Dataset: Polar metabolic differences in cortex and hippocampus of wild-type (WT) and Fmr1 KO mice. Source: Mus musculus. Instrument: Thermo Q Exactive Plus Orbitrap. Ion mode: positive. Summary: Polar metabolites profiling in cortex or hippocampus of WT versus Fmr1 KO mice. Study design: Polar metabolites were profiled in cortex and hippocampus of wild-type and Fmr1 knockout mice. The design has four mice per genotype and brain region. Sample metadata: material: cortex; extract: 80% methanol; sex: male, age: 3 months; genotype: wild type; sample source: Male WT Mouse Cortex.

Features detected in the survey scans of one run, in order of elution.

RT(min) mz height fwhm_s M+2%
0.56 167.118 3.6e4 42 -
0.56 106.065 3.5e4 25 -
0.56 202.107 3.4e4 42 -
0.56 170.154 3.4e4 18 -
0.56 154.097 3.3e4 16 -
0.56 256.169 3.2e4 10 -
0.56 163.098 2.8e4 16 -
0.56 181.097 2.8e4 23 -
0.56 235.080 2.7e4 20 -
0.56 190.013 2.7e4 15 -
0.56 178.086 2.5e4 23 -
0.56 211.169 2.4e4 15 -
0.59 132.077 6.9e4 15 -
0.59 118.082 4.5e4 20 -
0.59 167.082 4.3e4 69 -
0.59 232.040 3.4e4 15 -
0.59 391.284 3.0e4 26 -
0.59 281.247 2.9e4 23 -
0.61 213.123 3.3e4 23 -
0.61 182.081 3.1e4 41 -
0.61 208.133 2.1e4 18 -
0.63 74.072 2.4e5 16 -
0.63 164.093 3.2e4 13 -
0.63 201.139 3.0e4 20 -
0.66 168.069 3.4e5 13 -
0.66 198.080 1.0e5 10 -
0.66 206.025 8.7e4 18 -
0.66 158.083 7.6e4 20 -
0.66 530.529 4.0e4 18 -
0.66 190.050 3.8e4 47 -
0.66 140.107 3.2e4 57 -
0.66 332.185 3.2e4 55 -
0.66 154.053 2.6e4 12 -
0.66 121.065 2.5e4 16 -
0.66 201.204 2.4e4 15 -
0.66 109.065 2.3e4 9 -
0.66 179.107 2.2e4 9 -
0.66 127.075 2.1e4 16 -
0.68 87.100 3.7e4 18 -
0.68 366.210 2.5e4 32 -
0.71 191.085 2.0e5 7 -
0.71 149.074 1.2e5 9 -
0.71 212.105 5.4e4 19 -
0.71 96.081 2.8e4 31 -
0.71 100.051 1.9e4 7 -
0.73 103.087 3.2e4 48 -
0.73 610.183 2.9e4 44 -
0.73 290.269 2.8e4 39 -
0.73 225.123 2.7e4 12 -
0.76 212.033 3.0e4 35 -
0.76 167.107 2.9e4 37 -
0.78 92.037 4.5e5 7 -
0.78 267.195 2.7e4 18 -
0.78 281.247 2.7e4 23 -
0.80 86.061 5.0e5 16 -
0.80 118.082 4.9e4 51 -
0.80 160.076 3.0e4 18 -
0.80 120.066 2.8e4 20 -
0.80 342.202 2.1e4 25 -
0.80 203.052 2.1e4 10 -
0.83 158.118 3.4e4 25 -
0.85 136.022 3.7e5 18 -
0.85 74.099 6.2e4 18 -
0.85 209.190 2.7e4 35 -
0.88 118.091 5.0e4 18 -
0.88 324.217 3.7e4 35 -
0.88 203.184 3.5e4 22 -
0.88 95.050 2.6e4 22 -
0.88 170.093 2.6e4 15 -
0.88 409.183 2.5e4 19 -
0.90 141.066 2.7e4 16 -
0.90 82.014 2.6e4 16 -
0.90 301.141 2.1e4 18 -
0.93 92.037 4.4e5 9 -
0.93 226.913 3.0e5 7 -
0.93 224.914 2.8e5 7 -
0.93 123.965 5.3e4 26 -
0.93 391.283 2.8e4 12 -
0.93 330.073 2.3e4 20 -
0.93 183.087 1.9e4 13 -
0.95 118.090 3.7e4 25 -
0.95 339.264 2.8e4 20 -
0.98 317.115 2.9e4 16 -
0.98 161.111 2.8e4 16 -
0.98 282.279 2.2e4 18 -
0.98 164.071 2.0e4 20 -
1.00 119.086 5.1e5 19 -
1.00 274.097 1.0e5 16 -
1.00 238.026 4.9e4 28 -
1.00 203.107 2.8e4 16 -
1.05 92.037 4.6e5 10 -
1.05 236.028 1.2e5 15 -
1.05 129.048 1.2e5 15 -
1.05 280.036 1.2e5 9 -
1.05 411.094 9.8e4 9 -
1.05 382.041 7.7e4 12 -
1.05 371.081 5.5e4 32 -
1.05 171.157 5.5e4 16 -
1.05 232.083 4.9e4 10 -
1.05 153.102 4.4e4 36 -
1.05 127.062 4.2e4 19 -
1.05 146.060 4.0e4 32 -
1.05 151.061 3.7e4 42 -
1.05 302.128 3.4e4 19 -
1.05 201.139 3.3e4 22 -
1.05 165.048 3.3e4 16 -
1.05 226.216 3.0e4 18 -
1.05 154.098 3.0e4 18 -
1.05 138.066 3.0e4 45 -
1.05 173.156 3.0e4 32 -
1.07 105.954 2.3e5 10 -
1.07 131.962 5.3e4 19 -
1.07 166.072 4.8e4 18 -
1.07 152.082 4.3e4 36 -
1.07 118.083 4.3e4 26 -
1.07 130.155 4.2e4 9 -
1.07 138.103 3.6e4 53 -
1.07 122.097 3.4e4 50 -
1.07 130.065 3.1e4 19 -
1.07 192.159 3.0e4 53 -
1.07 214.216 3.0e4 9 -
1.07 133.086 2.5e4 35 -
1.07 213.123 2.5e4 31 -
1.10 156.081 2.8e4 12 -
1.10 163.098 2.3e4 18 -
1.12 103.956 5.4e5 22 -
1.12 198.079 6.7e4 15 -
1.12 145.979 5.3e4 20 -
1.12 188.092 4.5e4 39 -
1.12 235.080 3.7e4 31 -
1.12 106.087 3.6e4 32 -
1.12 101.071 3.4e4 60 -
1.12 190.012 3.3e4 10 -
1.12 148.087 3.1e4 44 -
1.12 88.073 2.8e4 20 -
1.12 124.112 2.6e4 16 -
1.15 278.038 3.1e5 18 -
1.15 73.077 2.2e5 10 -
1.15 74.072 2.0e5 10 -
1.15 290.074 1.3e5 32 -
1.15 369.084 1.2e5 15 -
1.15 188.107 7.0e4 80 -
1.15 130.164 5.1e4 29 -
1.15 143.064 4.8e4 22 -
1.15 470.420 4.1e4 29 -
1.15 238.167 3.4e4 47 -
1.15 202.108 3.4e4 13 -
1.15 164.115 2.7e4 51 -
1.15 235.169 2.6e4 20 -
1.17 88.022 3.9e5 141 -
1.17 436.170 4.1e4 16 -
1.17 151.075 3.8e4 12 -
1.17 203.184 2.3e4 13 -
1.17 167.093 2.3e4 22 -
1.19 465.196 2.9e4 10 -
1.19 209.154 2.8e4 12 -
1.19 90.018 2.5e4 9 -
1.19 134.097 2.2e4 6 -
1.22 87.045 3.8e5 50 -
1.22 186.149 3.6e4 19 -
1.22 107.086 2.9e4 10 -
1.22 201.112 2.2e4 7 -
1.24 75.056 2.5e4 13 -
1.24 223.169 2.3e4 13 -
1.27 118.091 4.2e4 20 -
1.29 137.107 3.7e4 18 -
1.29 144.102 3.6e4 70 -
1.29 142.159 3.1e4 29 -
1.32 121.029 2.6e4 10 -
1.36 858.524 1.0e5 10 -
1.36 212.085 7.4e4 9 -
1.39 216.157 2.5e5 16 -
1.39 884.543 1.7e5 10 -
1.39 250.093 1.6e5 6 -
1.39 133.076 1.2e5 13 -
1.39 890.637 1.1e5 7 -
1.39 86.951 1.1e5 13 -
1.39 880.510 9.9e4 9 -
1.39 808.511 9.4e4 10 -
1.39 708.511 4.0e4 9 -
1.41 887.563 5.6e5 10 18
1.41 788.544 5.4e5 10 25
1.41 812.545 5.2e5 10 -
1.41 625.519 5.0e5 10 -
1.41 577.519 4.4e5 10 -
1.41 762.529 3.6e5 10 -
1.41 92.949 3.6e5 7 -
1.41 651.534 3.2e5 10 -
1.41 834.529 2.9e5 9 -
1.41 876.559 2.4e5 10 43
1.41 885.547 2.2e5 9 -
1.41 902.574 2.1e5 9 -
1.41 859.531 2.0e5 9 -
1.41 81.729 2.0e5 13 -
1.41 744.596 2.0e5 12 -
1.41 726.587 2.0e5 10 -
1.41 313.274 1.5e5 27 -
1.41 551.503 1.4e5 9 -
1.41 583.385 1.2e5 9 -
1.41 475.297 1.1e5 7 -
